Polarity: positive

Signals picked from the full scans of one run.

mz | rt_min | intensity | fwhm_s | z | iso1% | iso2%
238.090 | 5.22 | 8.9e1 | 6 | - | - | -
420.055 | 5.22 | 3.5e1 | 5 | - | - | -
385.143 | 5.22 | 3.5e1 | 4 | - | - | -
400.141 | 5.24 | 6.5e1 | 7 | - | - | -
111.983 | 5.27 | 3.2e1 | 7 | - | - | -
143.038 | 5.29 | 3.8e1 | 47 | - | - | -
747.314 | 5.30 | 6.8e1 | 7 | - | - | -
839.329 | 5.33 | 1.0e2 | 7 | 1 | 56 | -
823.337 | 5.33 | 5.6e1 | 6 | - | - | -
154.990 | 5.33 | 3.6e1 | 4 | - | - | -
335.060 | 5.34 | 3.8e1 | 9 | - | - | -
748.312 | 5.34 | 3.2e1 | 3 | 1 | 50 | -
154.987 | 5.39 | 3.6e1 | 7 | - | - | -
541.178 | 5.40 | 3.2e1 | 6 | - | - | -
502.166 | 5.41 | 5.4e1 | 6 | - | - | -
182.974 | 5.41 | 4.7e1 | 10 | - | - | -
592.174 | 5.42 | 1.2e2 | 7 | - | - | -
1202.388 | 5.42 | 1.1e2 | 4 | 1 | 65 | 32
207.063 | 5.42 | 9.1e1 | 6 | 1 | 14 | -
624.219 | 5.42 | 6.4e1 | 4 | 1 | 43 | -
111.982 | 5.44 | 3.6e1 | 9 | - | - | -
577.170 | 5.45 | 1.0e2 | 7 | - | - | -
593.175 | 5.45 | 6.7e1 | 5 | - | - | -
154.991 | 5.47 | 3.9e1 | 7 | - | - | -
610.207 | 5.50 | 6.9e1 | 11 | - | - | -
154.986 | 5.53 | 4.0e1 | 8 | - | - | -
154.986 | 5.68 | 4.6e1 | 3 | - | - | -
111.980 | 5.68 | 3.6e1 | 2 | - | - | -
182.968 | 5.71 | 3.7e1 | 5 | - | - | -
592.174 | 5.72 | 5.9e1 | 10 | - | - | -
207.064 | 5.72 | 5.1e1 | 8 | - | - | -
777.322 | 5.72 | 3.8e1 | 5 | - | - | -
202.123 | 5.73 | 7.3e1 | 6 | - | - | -
351.102 | 5.73 | 3.3e1 | 6 | - | - | -
809.315 | 5.76 | 5.9e1 | 3 | 1 | 57 | -
111.981 | 5.77 | 4.1e1 | 10 | - | - | -
154.986 | 5.78 | 4.4e1 | 7 | - | - | -
158.001 | 5.82 | 1.1e2 | 86 | - | - | -
809.311 | 5.84 | 3.2e1 | 2 | - | - | -
575.171 | 5.86 | 5.8e1 | 4 | - | - | -
170.096 | 5.89 | 3.4e1 | 4 | - | - | -
434.071 | 5.89 | 9.7e1 | 9 | 1 | 22 | -
955.232 | 5.89 | 4.3e1 | 6 | 1 | 45 | -
892.301 | 5.89 | 3.8e1 | 5 | - | - | -
380.154 | 5.89 | 3.5e1 | 8 | - | - | -
766.129 | 5.90 | 4.3e1 | 5 | - | - | -
454.086 | 5.90 | 4.2e1 | 4 | - | - | -
414.157 | 5.91 | 1.3e2 | 9 | - | - | -
252.106 | 5.91 | 1.1e2 | 10 | - | - | -
478.119 | 5.91 | 5.8e1 | 7 | - | - | -
420.140 | 5.91 | 5.7e1 | 8 | - | - | -
524.126 | 5.91 | 5.4e1 | 5 | - | - | -
502.082 | 5.91 | 5.1e1 | 7 | 1 | 42 | -
837.345 | 5.91 | 4.5e1 | 6 | - | - | -
121.100 | 5.91 | 4.3e1 | 4 | - | - | -
535.041 | 5.91 | 3.5e1 | 5 | - | - | -
502.074 | 5.92 | 5.4e1 | 7 | - | - | -
381.143 | 5.92 | 3.8e1 | 5 | - | - | -
531.043 | 5.94 | 4.2e1 | 5 | - | - | -
453.076 | 5.95 | 5.7e1 | 5 | - | - | -
536.038 | 5.96 | 4.1e1 | 6 | - | - | -
454.078 | 5.96 | 3.8e1 | 3 | - | - | -
516.069 | 5.97 | 4.4e1 | 4 | - | - | -
369.111 | 5.98 | 4.0e1 | 10 | - | - | -
575.179 | 6.00 | 4.8e1 | 6 | - | - | -
111.983 | 6.03 | 3.8e1 | 6 | - | - | -
575.167 | 6.04 | 4.1e1 | 3 | - | - | -
154.988 | 6.09 | 4.3e1 | 17 | - | - | -
543.201 | 6.11 | 1.3e2 | 9 | - | - | -
576.167 | 6.16 | 3.7e1 | 4 | - | - | -
102.012 | 6.18 | 5.0e1 | 76 | - | - | -
149.952 | 6.26 | 3.4e1 | 14 | - | - | -
575.174 | 6.27 | 9.9e1 | 8 | - | - | -
544.203 | 6.27 | 3.6e1 | 9 | - | - | -
576.179 | 6.29 | 4.7e1 | 12 | - | - | -
102.013 | 6.33 | 4.7e1 | 8 | - | - | -
525.192 | 6.33 | 4.2e1 | 7 | - | - | -
111.980 | 6.38 | 4.1e1 | 10 | - | - | -
575.165 | 6.39 | 4.6e1 | 3 | - | - | -
525.188 | 6.41 | 4.2e1 | 5 | - | - | -
146.061 | 6.43 | 4.3e1 | 6 | - | - | -
102.014 | 6.46 | 5.4e1 | 16 | - | - | -
169.976 | 6.47 | 3.4e1 | 19 | - | - | -
143.040 | 6.49 | 3.6e1 | 7 | - | - | -
169.979 | 6.69 | 3.3e1 | 8 | - | - | -
102.016 | 6.71 | 5.3e1 | 11 | - | - | -
186.957 | 6.71 | 8.9e1 | 7 | - | - | -
182.971 | 6.77 | 3.9e1 | 7 | - | - | -
158.001 | 6.81 | 1.1e2 | 136 | - | - | -
149.952 | 6.82 | 4.4e1 | 32 | - | - | -
111.983 | 6.82 | 4.5e1 | 48 | - | - | -
182.977 | 6.94 | 3.9e1 | 6 | - | - | -
128.950 | 7.00 | 9.6e1 | 326 | - | - | -
149.953 | 7.00 | 5.0e1 | 40 | - | - | -
130.965 | 7.02 | 1.1e2 | 232 | 1 | 8 | -
111.983 | 7.03 | 4.6e1 | 98 | - | - | -
169.976 | 7.17 | 4.1e1 | 9 | - | - | -
154.991 | 7.22 | 4.5e1 | 5 | - | - | -
102.011 | 7.25 | 3.7e1 | 13 | - | - | -
102.014 | 7.29 | 5.5e1 | 47 | - | - | -
